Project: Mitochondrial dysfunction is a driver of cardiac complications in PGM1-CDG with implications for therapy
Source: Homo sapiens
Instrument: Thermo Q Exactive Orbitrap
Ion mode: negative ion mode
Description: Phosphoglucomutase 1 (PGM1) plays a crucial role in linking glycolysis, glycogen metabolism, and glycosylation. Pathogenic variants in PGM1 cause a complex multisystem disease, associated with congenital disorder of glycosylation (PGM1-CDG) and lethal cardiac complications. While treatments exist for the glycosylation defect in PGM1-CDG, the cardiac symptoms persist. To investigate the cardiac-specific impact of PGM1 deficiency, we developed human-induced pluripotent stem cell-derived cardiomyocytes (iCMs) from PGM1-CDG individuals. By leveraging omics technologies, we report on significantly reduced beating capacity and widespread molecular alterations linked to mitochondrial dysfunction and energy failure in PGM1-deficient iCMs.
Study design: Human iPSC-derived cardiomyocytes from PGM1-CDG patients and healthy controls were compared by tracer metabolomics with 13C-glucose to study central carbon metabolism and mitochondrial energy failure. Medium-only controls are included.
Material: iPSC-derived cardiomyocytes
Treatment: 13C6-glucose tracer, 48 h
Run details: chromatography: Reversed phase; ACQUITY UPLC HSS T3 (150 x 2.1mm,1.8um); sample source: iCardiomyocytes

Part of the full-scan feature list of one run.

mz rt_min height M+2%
406.001 9.73 4.9e5 -
75.009 9.76 3.1e6 -
100.004 9.76 5.6e5 -
110.985 9.78 2.9e6 -
149.056 9.78 2.0e6 29
148.053 9.78 5.7e5 -
346.295 9.80 6.6e5 -
204.904 9.83 1.0e6 -
234.872 9.83 7.7e5 -
238.870 9.85 8.7e5 -
127.001 9.86 2.5e6 -
184.986 9.86 6.0e5 -
157.012 9.86 4.9e5 -
239.871 9.86 4.5e5 -
130.944 9.87 1.1e7 -
155.002 9.87 1.0e7 -
117.929 9.87 5.2e6 -
171.030 9.87 1.9e6 -
240.871 9.87 1.3e6 -
216.854 9.87 6.8e5 -
222.999 9.87 5.3e5 -
235.973 9.88 5.6e6 -
145.062 9.88 1.7e6 -
201.026 9.88 1.6e6 -
206.968 9.88 1.4e6 -
118.927 9.88 1.3e6 -
156.895 9.88 1.2e6 -
72.993 9.88 9.9e5 -
134.047 9.88 9.8e5 -
237.871 9.88 8.6e5 -
179.056 9.88 6.9e5 -
198.905 9.88 6.6e5 -
236.870 9.88 4.8e5 -
92.975 9.88 4.6e5 -
160.062 9.89 4.0e6 22
114.934 9.89 2.3e6 -
300.127 9.89 1.5e6 -
98.025 9.89 8.3e5 -
127.015 9.89 5.0e5 -
242.873 9.90 4.8e5 -
155.002 9.91 1.0e7 -
185.043 9.93 4.5e6 -
223.020 9.93 2.7e6 -
159.103 9.93 8.9e5 -
136.040 9.93 8.4e5 -
161.894 9.93 8.3e5 -
202.903 9.93 7.3e5 -
201.904 9.93 6.8e5 -
158.939 9.93 5.7e5 -
156.001 9.93 5.5e5 -
265.042 9.97 9.6e5 -
237.950 10.01 7.3e5 -
146.966 10.04 3.5e6 -
181.947 10.04 1.2e6 -
296.056 10.07 4.5e5 -
133.992 10.11 6.0e5 -
146.966 10.14 4.7e6 -
143.991 10.14 4.5e6 -
171.986 10.14 4.2e6 -
124.984 10.14 1.6e6 -
326.192 10.14 1.2e6 -
188.018 10.14 1.1e6 -
159.965 10.14 6.9e5 -
161.914 10.15 8.0e6 -
162.914 10.15 8.5e5 -
90.019 10.19 1.1e7 -
132.924 10.20 3.7e6 -
96.970 10.21 1.6e7 -
133.061 10.21 2.1e6 -
135.068 10.22 8.9e5 -
130.051 10.23 1.9e6 15
174.996 10.24 1.7e6 -
200.017 10.32 2.8e6 -
130.944 10.33 1.2e7 -
186.007 10.34 6.2e5 -
254.025 10.36 7.1e5 -
172.022 10.37 7.4e6 -
89.016 10.37 2.5e6 -
130.944 10.38 1.3e7 -
203.027 10.38 2.4e6 -
209.978 10.38 1.1e6 -
169.062 10.38 5.4e5 -
110.976 10.39 1.2e6 -
216.048 10.40 1.0e6 -
259.022 10.40 7.0e5 -
669.627 10.40 8.2e5 -
667.118 10.41 4.7e6 14
662.102 10.41 7.9e5 27
672.135 10.42 2.8e6 7
671.132 10.42 6.2e5 -
666.115 10.42 5.6e5 -
187.996 10.43 5.7e5 -
130.944 10.45 1.2e7 -
172.001 10.48 7.2e6 -
119.035 10.48 7.0e6 -
199.038 10.48 8.1e5 -
92.035 10.49 4.9e6 -
173.046 10.49 1.0e6 -
104.043 10.54 1.2e6 -
401.130 10.56 4.7e5 -
169.012 10.58 7.6e6 -
142.051 10.58 5.6e5 -
170.998 10.59 4.4e5 -
172.001 10.63 1.1e7 -
117.929 10.63 4.5e6 -
254.004 10.64 1.8e6 -
160.893 10.64 1.4e6 -
281.998 10.64 4.6e5 -
155.002 10.67 1.0e7 -
100.934 10.67 6.7e6 -
99.926 10.67 2.7e6 -
130.944 10.68 1.4e7 -
132.924 10.68 4.1e6 -
206.906 10.68 4.6e5 -
116.921 10.69 3.9e6 -
162.894 10.69 2.0e6 -
164.896 10.69 8.1e5 -
122.025 10.77 5.6e6 -
94.030 10.77 2.8e6 -
99.009 10.77 1.2e6 -
162.020 10.77 1.0e6 -
134.025 10.77 4.8e5 -
155.002 10.78 9.9e6 -
132.943 10.81 4.5e5 -
251.015 10.82 1.0e6 -
213.038 10.83 1.4e6 -
158.893 10.83 8.2e5 -
176.909 10.83 7.9e5 -
174.908 10.83 5.2e5 -
193.082 10.86 6.5e5 -
170.911 10.87 4.8e5 -
168.067 10.90 6.6e5 -
295.042 10.91 2.6e6 11
158.119 10.94 5.2e6 -
132.924 10.94 4.0e6 -
100.934 10.95 6.3e6 -
169.012 10.96 1.0e7 -
118.030 10.96 7.6e5 -
158.893 10.96 6.4e5 -
353.161 10.98 6.4e5 -
96.970 11.02 1.2e7 -
130.944 11.03 1.3e7 -
100.934 11.03 6.7e6 -
197.007 11.03 4.0e6 -
159.894 11.03 1.4e6 -
182.997 11.03 8.5e5 -
158.893 11.03 7.5e5 -
96.970 11.05 1.1e7 -
170.015 11.07 5.3e5 -
130.944 11.10 1.2e7 -
173.910 11.12 4.7e5 -
132.924 11.13 5.1e6 -
116.921 11.13 4.4e6 -
117.929 11.13 4.1e6 -
133.051 11.13 1.4e6 -
159.122 11.13 6.2e5 -
96.970 11.15 9.7e6 -
130.944 11.19 1.3e7 -
166.082 11.19 5.7e5 -
246.134 11.19 4.7e5 -
130.944 11.23 1.3e7 -
100.934 11.23 6.4e6 -
155.002 11.24 9.6e6 -
230.176 11.26 6.0e5 -
352.157 11.29 5.0e6 -
87.010 11.29 4.5e5 -
390.231 11.33 6.7e5 -
155.002 11.36 9.3e6 -
87.045 11.36 9.2e6 -
87.045 11.39 1.1e7 -
101.024 11.39 9.5e6 -
174.114 11.39 1.1e6 -
100.934 11.44 6.6e6 -
130.944 11.45 1.4e7 -
119.035 11.45 6.4e6 -
132.924 11.45 4.0e6 -
204.088 11.46 1.8e6 -
87.045 11.49 1.3e7 -
101.024 11.49 1.1e7 -
158.893 11.53 6.2e5 -
234.135 11.54 2.1e6 -
103.040 11.55 1.6e7 -
130.944 11.58 1.4e7 -
155.002 11.58 9.4e6 -
232.979 11.58 6.4e5 -
100.934 11.59 7.0e6 -
172.958 11.59 3.1e6 -
130.944 11.63 1.5e7 -
155.002 11.65 9.1e6 -
103.040 11.66 1.5e7 -
116.921 11.66 4.0e6 -
113.926 11.66 1.8e6 -
117.919 11.66 1.1e6 -
153.019 11.67 7.2e5 -
130.944 11.68 1.4e7 -
133.924 11.70 5.3e5 -
192.034 11.75 5.7e5 -
130.944 11.76 1.4e7 -
100.934 11.76 7.0e6 -
119.035 11.76 5.0e6 -
